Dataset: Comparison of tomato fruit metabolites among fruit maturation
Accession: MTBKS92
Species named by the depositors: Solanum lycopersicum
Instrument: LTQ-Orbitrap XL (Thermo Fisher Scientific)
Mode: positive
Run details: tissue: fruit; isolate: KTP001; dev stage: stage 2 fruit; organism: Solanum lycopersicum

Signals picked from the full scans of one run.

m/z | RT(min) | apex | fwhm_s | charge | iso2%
327.070 | 52.06 | 4.4e4 | 11 | - | -
199.200 | 52.18 | 7.4e4 | 55 | - | -
122.964 | 52.18 | 3.3e4 | 24 | - | -
327.066 | 52.22 | 6.0e4 | 17 | - | -
577.656 | 52.38 | 3.5e4 | 29 | - | -
540.947 | 52.41 | 3.3e4 | 31 | - | -
327.081 | 52.44 | 5.9e4 | 44 | - | -
577.822 | 52.44 | 3.5e4 | 17 | - | -
327.073 | 52.47 | 5.1e4 | 8 | - | -
608.268 | 52.51 | 5.5e4 | 569 | - | -
327.086 | 52.57 | 3.9e4 | 16 | - | -
199.180 | 52.63 | 4.5e4 | 8 | - | -
327.096 | 52.67 | 3.2e4 | 17 | - | -
577.553 | 52.70 | 3.8e4 | 21 | - | -
327.090 | 52.73 | 4.4e4 | 14 | - | -
577.740 | 52.73 | 4.1e4 | 14 | - | -
195.088 | 52.76 | 1.7e5 | 33 | - | -
776.573 | 52.76 | 5.8e4 | 37 | - | -
733.550 | 52.76 | 5.2e4 | 37 | 1 | -
199.194 | 52.83 | 6.6e4 | 14 | - | -
688.521 | 52.86 | 2.3e5 | 37 | 1 | 10
732.547 | 52.86 | 1.5e5 | 35 | - | -
577.588 | 52.86 | 4.2e4 | 19 | - | -
577.711 | 52.86 | 3.8e4 | 18 | - | -
540.612 | 52.89 | 3.2e4 | 41 | - | -
319.284 | 52.93 | 7.6e4 | 41 | - | -
151.097 | 52.93 | 7.6e4 | 49 | - | -
451.363 | 52.93 | 3.7e4 | 31 | - | -
469.393 | 52.96 | 8.0e4 | 41 | - | -
199.196 | 52.99 | 5.9e4 | 14 | - | -
195.123 | 52.99 | 5.0e4 | 45 | - | -
424.363 | 53.06 | 2.2e5 | 43 | 1 | -
557.445 | 53.06 | 1.1e5 | 41 | 1 | -
107.070 | 53.09 | 3.3e4 | 45 | - | -
195.088 | 53.15 | 1.9e5 | 21 | - | -
380.337 | 53.15 | 9.4e4 | 47 | 1 | -
336.311 | 53.15 | 5.0e4 | 39 | - | -
239.149 | 53.15 | 3.5e4 | 45 | - | -
363.310 | 53.18 | 1.2e5 | 48 | 1 | -
407.337 | 53.18 | 5.7e4 | 47 | - | -
